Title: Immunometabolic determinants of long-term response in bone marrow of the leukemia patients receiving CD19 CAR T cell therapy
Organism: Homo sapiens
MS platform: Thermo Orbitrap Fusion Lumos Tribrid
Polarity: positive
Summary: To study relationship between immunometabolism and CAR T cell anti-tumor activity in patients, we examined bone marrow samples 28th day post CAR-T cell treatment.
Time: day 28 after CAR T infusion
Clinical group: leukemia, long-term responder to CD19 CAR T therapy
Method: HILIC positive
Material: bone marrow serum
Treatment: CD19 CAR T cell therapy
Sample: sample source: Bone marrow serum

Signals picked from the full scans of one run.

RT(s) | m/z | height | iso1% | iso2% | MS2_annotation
88 | 123.055 | 2.2e6 | - | - | Nicotinamide, C6H6N2O [M+H]+
90 | 100.076 | 3.9e7 | 6 | - |
90 | 100.076 | 4.2e7 | 6 | - |
90 | 226.180 | 2.1e6 | - | - | C13H24NO2+
91 | 125.107 | 7.1e6 | 8 | - | C7H13N2+
91 | 126.091 | 4.7e6 | - | - | C7H12NO+
91 | 74.096 | 2.1e6 | - | - |
93 | 195.123 | 2.0e6 | 11 | - |
94 | 124.087 | 2.0e6 | - | - | C6H10N3+
95 | 239.149 | 2.4e6 | 11 | - |
95 | 74.096 | 2.2e6 | - | - |
96 | 123.055 | 1.2e7 | 6 | - | Nicotinamide, C6H6N2O [M+H]+
96 | 145.076 | 5.1e6 | 9 | - | C9H9N2+
100 | 125.107 | 4.2e6 | 8 | - | C7H13N2+
100 | 83.060 | 2.5e6 | - | - |
101 | 218.093 | 1.1e7 | - | - | C11H12N3O2+
101 | 185.129 | 8.4e6 | 10 | - | C9H17N2O2+
102 | 124.087 | 1.9e6 | - | - | C6H10N3+
105 | 74.096 | 2.2e6 | - | - |
105 | 125.107 | 1.9e6 | - | - | C7H13N2+
107 | 312.065 | 2.0e6 | 13 | - |
108 | 207.149 | 2.4e6 | - | - | C12H19N2O+
108 | 130.065 | 2.8e6 | - | - | C9H8N+
110 | 291.145 | 5.9e7 | 14 | 1 |
112 | 252.020 | 5.7e6 | - | - |
112 | 83.060 | 2.1e6 | - | - |
114 | 74.096 | 2.2e6 | - | - |
115 | 210.993 | 2.9e6 | 3 | 4 |
117 | 122.096 | 4.9e6 | - | - | C8H12N+
118 | 74.096 | 2.2e6 | - | - |
119 | 130.065 | 2.9e6 | - | - | C9H8N+
119 | 153.066 | 4.6e6 | 9 | - | C7H8N2O2 [M+H]+
119 | 192.159 | 3.7e6 | 10 | - | Triisopropanolamine, C9H21NO3 [M+H]+
119 | 191.082 | 2.4e6 | - | - | C10H11N2O2+
120 | 125.107 | 2.5e6 | - | - | C7H13N2+
121 | 221.092 | 9.9e6 | - | - | C11H13N2O3+
121 | 122.096 | 5.1e6 | - | - | C8H12N+
122 | 284.331 | 2.1e6 | 19 | - | C19H42N+
124 | 122.096 | 5.1e6 | - | - | C8H12N+
124 | 74.096 | 2.5e6 | - | - |
131 | 122.096 | 5.2e6 | - | - | C8H12N+
131 | 269.099 | 2.6e6 | - | - | C17H17OS+
132 | 192.159 | 2.6e6 | 11 | - | Triisopropanolamine, C9H21NO3 [M+H]+
135 | 124.087 | 3.1e6 | - | - |
135 | 83.060 | 2.3e6 | - | - |
138 | 74.096 | 2.4e6 | - | - |
139 | 362.151 | 1.3e8 | 20 | 2 | Levofloxacin, C18H20FN3O4 [M+H]+
140 | 122.096 | 5.1e6 | - | - | C8H12N+
140 | 318.161 | 3.6e6 | 19 | - | C17H21FN3O2+
143 | 145.076 | 5.8e6 | 8 | - | C9H9N2+
143 | 218.092 | 1.9e7 | 11 | - | C11H12N3O2+
144 | 74.096 | 2.5e6 | - | - |
150 | 122.096 | 5.4e6 | - | - | C8H12N+
152 | 264.160 | 6.5e7 | 16 | - | C15H22NO3+
153 | 74.096 | 2.6e6 | - | - |
154 | 125.107 | 3.3e6 | - | - | C7H13N2+
155 | 83.060 | 2.2e6 | 7 | - |
159 | 173.071 | 2.1e6 | 13 | - | C10H9N2O+
159 | 74.096 | 2.8e6 | - | - |
163 | 74.096 | 2.7e6 | - | - |
167 | 83.060 | 2.1e6 | - | - |
167 | 74.096 | 2.6e6 | - | - |
168 | 107.049 | 1.9e6 | - | - |
170 | 124.087 | 4.7e6 | 7 | - |
170 | 83.060 | 2.4e6 | - | - |
173 | 83.060 | 2.0e6 | - | - |
178 | 107.049 | 2.2e6 | - | - |
178 | 102.128 | 2.2e6 | - | - | C6H16N+
178 | 83.060 | 2.0e6 | - | - |
178 | 782.569 | 2.3e7 | 47 | - |
180 | 122.096 | 5.8e6 | 11 | - | C8H12N+
180 | 107.049 | 2.5e6 | 8 | - |
181 | 83.060 | 2.1e6 | - | - |
183 | 780.553 | 2.0e6 | - | - | C44H78NO8P [M+H]+
185 | 102.128 | 2.2e6 | - | - | C6H16N+
185 | 83.060 | 2.0e6 | - | - |
186 | 787.603 | 6.5e6 | - | - |
186 | 122.096 | 6.2e6 | - | - | C8H12N+
186 | 784.584 | 1.9e7 | 48 | - |
187 | 786.599 | 1.4e7 | - | - | PC 36:2, C44H84NO8P [M+H]+
187 | 83.060 | 2.0e6 | 5 | - |
188 | 102.128 | 2.1e6 | - | - | C6H16N+
188 | 788.609 | 2.1e6 | - | - |
191 | 125.107 | 2.8e6 | - | - | C7H13N2+
194 | 102.128 | 2.3e6 | - | - | C6H16N+
195 | 760.581 | 1.5e7 | 39 | 11 |
195 | 122.096 | 5.8e6 | - | - | C8H12N+
195 | 756.554 | 3.3e6 | - | - | PC 34:3, C42H78NO8P [M+H]+
196 | 83.060 | 2.2e6 | - | - |
197 | 759.572 | 2.6e7 | - | - |
198 | 758.569 | 5.8e7 | - | - | PC 34:2, C42H80NO8P [M+H]+
198 | 74.096 | 3.6e6 | - | - |
198 | 102.128 | 2.4e6 | - | - | C6H16N+
200 | 83.060 | 2.1e6 | - | - |
201 | 102.128 | 2.3e6 | - | - | C6H16N+
202 | 399.251 | 2.1e6 | - | - |
205 | 74.096 | 3.8e6 | - | - |
205 | 125.107 | 2.9e6 | - | - | C7H13N2+
205 | 732.553 | 2.5e6 | - | - |
206 | 83.060 | 2.3e6 | - | - |
210 | 83.060 | 2.3e6 | - | - |
210 | 124.087 | 1.9e6 | - | - |
210 | 278.139 | 2.4e6 | - | - | C15H20NO4+
212 | 83.060 | 2.3e6 | 6 | - |
213 | 74.096 | 4.0e6 | - | - |
222 | 125.107 | 3.0e6 | - | - | C7H13N2+
222 | 83.060 | 2.3e6 | - | - |
226 | 83.060 | 2.2e6 | - | - |
228 | 210.993 | 2.7e6 | - | - |
229 | 83.060 | 2.2e6 | - | - |
230 | 153.066 | 9.4e6 | 8 | - | C7H9N2O2+
232 | 102.128 | 2.6e6 | - | - | C6H16N+
232 | 532.251 | 2.1e6 | 39 | 7 |
232 | 74.096 | 4.5e6 | - | - |
233 | 122.096 | 5.1e6 | - | - | C8H12N+
233 | 83.060 | 2.2e6 | - | - |
239 | 74.096 | 3.7e6 | - | - |
240 | 114.066 | 2.2e8 | - | - | C4H8N3O+
242 | 83.060 | 1.9e6 | - | - |
244 | 114.061 | 2.0e6 | - | - |
245 | 102.128 | 2.1e6 | - | - | C6H16N+
248 | 74.096 | 3.9e6 | - | - |
250 | 114.066 | 5.6e8 | - | - | C4H8N3O+
251 | 102.128 | 2.2e6 | - | - | C6H16N+
253 | 74.096 | 4.0e6 | - | - |
253 | 114.066 | 6.0e8 | - | - | C4H8N3O+
255 | 114.060 | 3.2e6 | - | - |
258 | 136.048 | 3.8e6 | - | - |
259 | 114.066 | 7.2e8 | 0 | - | C4H8N3O+
259 | 227.125 | 5.4e7 | 8 | - | C8H15N6O2+
259 | 115.069 | 3.2e7 | 2 | - |
259 | 115.063 | 7.8e6 | - | - |
261 | 114.070 | 1.0e7 | 8 | - |
261 | 74.096 | 4.5e6 | - | - |
261 | 102.128 | 1.9e6 | - | - | C6H16N+
262 | 138.043 | 2.0e6 | - | - |
264 | 250.105 | 7.4e6 | 10 | - |
266 | 83.060 | 2.0e6 | - | - |
266 | 202.180 | 9.0e6 | 11 | - | 4-Hydroxy-1-(2-hydroxyethyl)-2,2,6,6-tetramethylpiperidine, C11H23NO2 [M+H]+
266 | 125.107 | 2.7e6 | - | - | C7H13N2+
267 | 114.066 | 1.0e8 | - | - | C4H8N3O+
268 | 273.084 | 6.9e6 | 10 | - | C10H9N8O2+
269 | 122.096 | 4.3e6 | - | - | C8H12N+
269 | 83.060 | 1.9e6 | - | - |
270 | 137.046 | 3.0e8 | 0 | - |
270 | 138.049 | 1.6e7 | 2 | - |
270 | 138.043 | 4.2e6 | 6 | - |
270 | 306.005 | 3.3e6 | - | - |
270 | 122.096 | 4.4e6 | - | - | C8H12N+
270 | 83.060 | 2.3e6 | - | - |
271 | 114.066 | 5.1e7 | - | - |
271 | 159.028 | 5.4e6 | 6 | - |
274 | 114.066 | 2.3e7 | - | - |
275 | 122.096 | 4.1e6 | - | - | C8H12N+
278 | 252.020 | 3.8e6 | - | - |
278 | 125.107 | 3.1e6 | - | - | C7H13N2+
278 | 83.060 | 2.5e6 | - | - |
282 | 108.056 | 2.9e6 | - | - | C5H6N3+
282 | 83.060 | 2.4e6 | - | - |
285 | 122.096 | 3.5e6 | - | - |
288 | 83.060 | 2.5e6 | - | - |
290 | 108.056 | 3.8e6 | - | - | C5H6N3+
293 | 83.060 | 2.6e6 | - | - |
295 | 114.066 | 3.7e6 | - | - |
296 | 83.060 | 2.7e6 | - | - |
299 | 108.056 | 3.8e6 | - | - | C5H6N3+
299 | 83.060 | 2.6e6 | - | - |
299 | 137.046 | 3.3e6 | - | - |
303 | 108.056 | 3.9e6 | - | - | C5H6N3+
303 | 83.060 | 2.5e6 | - | - |
308 | 74.096 | 1.2e7 | - | - |
309 | 426.358 | 5.2e6 | 26 | - | C25H48NO4+
311 | 424.342 | 5.5e6 | 27 | - | C25H46NO4+
312 | 400.342 | 5.4e6 | 26 | 4 | C23H46NO4+
313 | 524.371 | 3.2e7 | 28 | 5 | LPC 18:0, C26H54NO7P [M+H]+
316 | 510.355 | 2.5e6 | 34 | - |
317 | 521.343 | 1.5e7 | - | - |
317 | 729.590 | 2.2e6 | 42 | - | C41H81N2O6P [M+H]+
318 | 313.155 | 7.4e6 | 21 | - | C18H20N2O3 [M+H]+
318 | 496.340 | 2.3e8 | 26 | 5 | LPC 16:0, C24H50NO7P [M+H]+
319 | 703.574 | 2.9e7 | 42 | 9 |
319 | 701.559 | 1.2e7 | 42 | - | C39H78N2O6P+
319 | 554.393 | 2.1e6 | 29 | - |
319 | 368.279 | 1.9e6 | - | - | C21H38NO4+
320 | 494.324 | 1.1e7 | 29 | - |
320 | 247.167 | 5.3e6 | - | - | C12H19N6+
320 | 675.543 | 5.7e6 | 44 | 8 | C37H75N2O6P [M+H]+
320 | 314.233 | 2.6e6 | 18 | - | C17H32NO4+
321 | 124.087 | 2.7e6 | 11 | - | C6H10N3+
322 | 482.324 | 3.8e6 | 27 | 4 |
322 | 482.360 | 3.3e6 | 23 | - |
324 | 159.076 | 5.9e6 | 7 | - |
324 | 174.103 | 5.4e6 | 10 | - |
324 | 111.055 | 1.5e7 | 6 | - | C5H7N2O+
324 | 468.308 | 9.7e6 | 26 | - | LPC 14:0, C22H46NO7P [M+H]+
324 | 480.345 | 8.1e6 | 26 | - | C24H51NO6P+
327 | 184.073 | 8.0e6 | 5 | - | C5H15NO4P+
327 | 570.355 | 2.2e6 | 32 | - |
327 | 550.386 | 2.2e6 | 36 | - |
327 | 279.170 | 2.0e6 | 22 | - |
328 | 568.339 | 4.7e6 | 35 | - |
328 | 316.248 | 3.2e6 | 20 | - | CAR 10:0, C17H33NO4 [M+H]+
328 | 548.370 | 2.0e6 | 42 | - |
328 | 524.371 | 1.7e8 | 28 | 5 |
328 | 544.340 | 3.3e7 | 28 | - |
328 | 546.354 | 1.3e7 | 26 | - |
328 | 582.424 | 2.0e6 | 29 | - |
329 | 522.355 | 1.3e8 | 28 | - |
329 | 314.233 | 3.0e6 | 21 | - | CAR 10:1, C17H31NO4 [M+H]+
330 | 510.355 | 1.1e7 | 27 | - |
330 | 542.322 | 3.2e6 | 24 | - |
331 | 520.340 | 2.0e8 | 29 | - |
331 | 178.287 | 3.3e6 | - | - |
331 | 578.393 | 3.0e6 | 19 | - |
331 | 478.329 | 2.0e6 | - | - | C24H49NO6P+
331 | 510.391 | 1.9e6 | - | - |
331 | 496.340 | 9.5e8 | 26 | 4 | LPC 16:0, C24H50NO7P [M+H]+
331 | 518.322 | 1.3e7 | 24 | - | C24H50NNaO7P+
331 | 554.393 | 1.2e7 | 36 | 5 |
331 | 508.376 | 6.3e6 | 22 | - |
331 | 104.107 | 2.3e6 | - | - |
331 | 124.084 | 1.9e6 | - | - |
332 | 494.325 | 3.8e7 | 26 | - |
332 | 178.290 | 3.7e6 | - | - |
332 | 482.324 | 1.0e7 | 28 | - |
332 | 74.096 | 7.1e6 | - | - |
333 | 482.360 | 1.3e7 | 26 | - |
333 | 111.055 | 1.3e7 | - | - | C5H7N2O+
333 | 478.293 | 2.9e6 | - | - |
334 | 468.308 | 3.8e7 | 25 | 4 | LPC 14:0, C22H46NO7P [M+H]+
334 | 512.334 | 2.8e6 | 29 | - |
334 | 188.071 | 2.5e6 | 11 | - |
335 | 627.534 | 2.4e6 | 48 | 17 | C41H71O4+
335 | 526.293 | 2.1e6 | 31 | - | C27H45NO7P+
335 | 502.292 | 6.6e6 | 24 | - |
335 | 247.144 | 6.5e6 | - | - | Hypaphorine, C14H18N2O2 [M+H]+
335 | 158.154 | 2.3e6 | 9 | - |
336 | 480.308 | 6.8e6 | 24 | - |
337 | 478.293 | 1.4e7 | 25 | - |
337 | 310.201 | 4.2e6 | 18 | 4 | CAR 10:3, C17H27NO4 [M+H]+
338 | 454.293 | 7.5e6 | 22 | - | LPE 16:0, C21H44NO7P [M+H]+
338 | 74.096 | 7.9e6 | - | - |
339 | 86.096 | 2.1e7 | 6 | - | C5H12N+
339 | 74.096 | 8.9e6 | - | - |
342 | 512.334 | 4.6e6 | 27 | 5 |
343 | 74.096 | 1.1e7 | - | - |
344 | 286.201 | 9.9e6 | 16 | 1 | C15H28NO4+
346 | 247.167 | 5.4e6 | 13 | - | C12H19N6+
346 | 118.123 | 3.1e6 | 7 | - | C6H16NO+
347 | 414.300 | 1.5e7 | 28 | 4 | C26H40NO3+
347 | 432.311 | 6.0e6 | 27 | 4 | C26H42NO4+
347 | 450.321 | 5.0e6 | 28 | 4 | Glycoursodeoxycholic acid, C26H43NO5 [M+H]+
347 | 472.303 | 2.3e6 | 31 | - |
347 | 158.154 | 2.0e6 | 9 | - |
347 | 105.110 | 5.5e6 | - | - |
350 | 104.107 | 5.4e8 | 0 | - |
350 | 105.110 | 3.1e7 | 2 | - |
351 | 104.107 | 3.9e8 | 0 | - |
351 | 74.097 | 6.4e6 | - | - |
352 | 118.123 | 2.7e6 | - | - | C6H16NO+
354 | 264.160 | 1.4e7 | - | - | C15H22NO3+
354 | 74.096 | 7.3e6 | - | - |
355 | 104.107 | 2.5e7 | - | - |
357 | 104.107 | 1.9e7 | - | - | C5H14NO+
363 | 74.096 | 1.9e6 | - | - |
369 | 172.133 | 2.1e7 | 10 | - | gabapentin, C9H17NO2 [M+H]+
369 | 265.118 | 4.9e6 | 14 | 2 | C13H17N2O4+
369 | 154.123 | 2.7e6 | 9 | - | C9H16NO+
373 | 265.118 | 2.9e6 | 15 | - |
373 | 173.128 | 2.1e6 | 9 | - |
376 | 265.163 | 2.4e6 | - | - |
377 | 118.123 | 5.7e6 | 6 | - | C6H16NO+
380 | 232.155 | 9.3e6 | 11 | 1 | CAR 4:0, C11H21NO4 [M+H]+
381 | 267.059 | 2.7e6 | 9 | - |
383 | 414.300 | 2.5e6 | 31 | 4 | Glycoursodeoxycholic acid, C26H43NO5 [M+H-2H2O]+
383 | 106.086 | 2.0e6 | 6 | 3 | Diethanolamine, C4H11NO2 [M+H]+
384 | 265.177 | 2.8e6 | 12 | - |
389 | 158.118 | 1.9e7 | 9 | - |
389 | 137.071 | 5.1e6 | 8 | - | 1-Methylnicotinamide, C7H9N2O [M]+
389 | 142.086 | 2.5e6 | 9 | - | C7H12NO2+
390 | 118.086 | 3.9e6 | - | - |
391 | 120.081 | 3.5e7 | - | - |
392 | 171.113 | 1.5e7 | 9 | - |
393 | 166.086 | 1.0e8 | - | - | Phenylalanine, C9H11NO2 [M+H]+
393 | 167.089 | 9.8e7 | 8 | - |
393 | 120.081 | 5.1e7 | - | - |
393 | 188.071 | 4.8e7 | 10 | - |
393 | 121.084 | 4.8e7 | 7 | - |
393 | 205.097 | 4.0e7 | 12 | - | Tryptophan, C11H12N2O2 [M+H]+
393 | 103.054 | 6.4e6 | - | - |
393 | 118.065 | 6.3e6 | - | - |
393 | 104.058 | 5.9e6 | 7 | 2 |
393 | 227.079 | 5.1e6 | 12 | - |
393 | 146.060 | 3.2e6 | 10 | - | C9H8NO+
393 | 159.092 | 2.7e6 | 9 | - | C10H11N2+
393 | 119.068 | 2.1e6 | - | - |
393 | 243.053 | 2.1e6 | 8 | 12 |
393 | 144.081 | 2.1e6 | - | - | C10H10N+
395 | 120.081 | 2.4e7 | - | - |
395 | 167.163 | 6.6e6 | 8 | - |
396 | 144.110 | 6.5e6 | 12 | - |
397 | 118.086 | 4.5e7 | 11 | - |
397 | 202.155 | 8.5e6 | 9 | - | C9H20N3O2+
397 | 209.092 | 6.2e6 | 11 | - | Kynurenine, C10H12N2O3 [M+H]+
397 | 479.152 | 4.6e6 | 27 | - |
397 | 182.058 | 4.4e6 | 9 | 5 |
397 | 588.265 | 3.7e6 | 28 | - |
398 | 144.102 | 1.1e9 | 0 | - |
398 | 287.197 | 8.3e7 | 14 | 1 |
398 | 145.105 | 8.0e7 | 2 | - |
398 | 132.102 | 4.8e7 | 6 | - |
398 | 86.096 | 1.3e7 | 5 | - | C5H12N+
398 | 474.197 | 4.8e6 | 22 | - |
399 | 309.179 | 3.8e6 | 17 | - |
399 | 261.181 | 1.5e7 | 12 | - | C12H25N2O4+
400 | 283.163 | 3.0e6 | 13 | - | C12H24N2NaO4+
400 | 218.139 | 1.0e7 | 10 | - |
401 | 130.086 | 5.1e7 | 6 | - | C6H12NO2+
401 | 84.081 | 7.8e6 | 5 | - | C5H10N+
401 | 119.090 | 2.4e7 | 2 | - |
402 | 140.068 | 2.2e7 | 6 | - |
402 | 235.165 | 1.4e7 | 11 | - | C10H23N2O4+
402 | 257.147 | 9.5e6 | 11 | - |
402 | 156.042 | 2.5e6 | - | - |
403 | 176.139 | 3.9e6 | 7 | - |
404 | 118.086 | 5.4e8 | 6 | - |
406 | 286.107 | 3.0e6 | 18 | - | C16H16NO4+
407 | 86.096 | 1.7e7 | 6 | - | C5H12N+
408 | 132.102 | 3.7e7 | 0 | - |
408 | 133.105 | 2.6e6 | 5 | - |
408 | 89.035 | 2.4e6 | - | - | C2H5N2O2+
409 | 220.108 | 4.2e6 | 10 | 3 | C11H14N3O2+
409 | 86.096 | 1.3e7 | - | - | C5H12N+
410 | 264.160 | 1.0e7 | - | - | C15H22NO3+
410 | 106.086 | 4.4e6 | 4 | - | Diethanolamine, C4H11NO2 [M+H]+
410 | 479.152 | 2.6e6 | 21 | - |
410 | 89.035 | 2.3e6 | - | - | C2H5N2O2+
410 | 84.911 | 8.3e6 | - | - |
410 | 86.909 | 3.5e6 | - | - |
410 | 474.197 | 3.3e6 | 24 | 5 |
412 | 182.058 | 1.4e7 | 7 | 6 |
412 | 156.042 | 1.1e7 | 4 | 8 |
413 | 112.896 | 3.2e6 | - | - |
413 | 308.850 | 2.1e6 | - | - |
414 | 626.825 | 8.8e6 | 14 | 55 |
414 | 238.913 | 3.6e6 | - | - |
414 | 724.802 | 2.4e6 | 14 | 67 |
415 | 234.917 | 2.2e8 | 4 | 22 |
415 | 332.894 | 2.1e8 | 7 | 29 |
415 | 136.940 | 1.9e8 | 2 | 15 |
415 | 430.871 | 3.5e7 | 9 | 35 |
415 | 528.848 | 2.4e7 | 11 | 41 |
415 | 336.890 | 6.5e6 | 6 | 4 |
416 | 414.897 | 2.9e6 | 8 | 26 |
417 | 316.920 | 7.5e6 | - | - |
417 | 218.943 | 5.4e6 | 5 | - |
417 | 176.875 | 4.2e6 | - | - |
417 | 176.011 | 2.3e7 | 7 | 7 |
418 | 138.055 | 2.2e7 | 8 | - | C7H8NO2+
418 | 229.155 | 2.0e6 | 10 | - | C11H21N2O3+
420 | 144.102 | 7.8e6 | 8 | - | C7H14NO2+
420 | 225.970 | 2.0e6 | 5 | 16 |
421 | 150.058 | 8.6e6 | 5 | 5 | Methionine, C5H11NO2S [M+H]+
421 | 133.032 | 2.0e6 | 6 | - | C5H9O2S+
422 | 282.120 | 5.6e6 | 10 | 1 |
422 | 106.086 | 3.1e6 | 5 | - | Diethanolamine, C4H11NO2 [M+H]+
424 | 157.097 | 2.1e7 | 8 | - | C7H13N2O2+
424 | 262.165 | 2.4e6 | 11 | - | CAR 5:0;O, C12H23NO5 [M+H]+
428 | 160.097 | 9.3e7 | 0 | 1 |
428 | 198.053 | 1.2e7 | 7 | 1 |
428 | 161.100 | 7.2e6 | 2 | - |
429 | 204.123 | 1.9e8 | 10 | 1 | C9H18NO4+
429 | 182.079 | 1.4e7 | 7 | 1 |
429 | 226.105 | 3.3e6 | 10 | - |
429 | 85.028 | 2.7e6 | 4 | - | C4H5O2+
430 | 235.180 | 1.0e7 | 16 | - | C14H23N2O+
432 | 264.159 | 1.0e7 | 16 | - | C15H22NO3+
433 | 104.071 | 6.7e6 | 4 | - |
434 | 80.131 | 8.3e6 | - | - |
434 | 148.097 | 2.4e6 | 8 | - | C6H14NO3+
435 | 219.027 | 4.7e6 | 7 | 7 |
436 | 203.053 | 5.8e7 | 6 | 1 |
436 | 80.131 | 5.2e7 | 6 | - |
436 | 72.081 | 1.0e7 | 5 | - |
436 | 383.116 | 5.4e6 | 15 | 3 |
436 | 126.136 | 1.1e8 | 6 | 1 |
436 | 118.086 | 1.9e7 | 5 | - |
436 | 76.076 | 1.0e7 | 3 | - |
436 | 180.049 | 4.1e6 | - | - |
436 | 151.144 | 2.6e6 | 5 | - | C6H19N2O2+
436 | 125.130 | 2.2e6 | - | - |
437 | 80.131 | 6.8e7 | 5 | - |
438 | 317.212 | 6.2e6 | - | - |
438 | 170.100 | 1.3e8 | 6 | - |
438 | 334.107 | 9.0e7 | 9 | 2 |
438 | 252.104 | 2.5e7 | 7 | - |
438 | 416.110 | 2.1e7 | - | - |
438 | 162.050 | 1.8e7 | 6 | - |
438 | 326.056 | 1.4e7 | 11 | - |
438 | 399.214 | 7.2e6 | - | - |
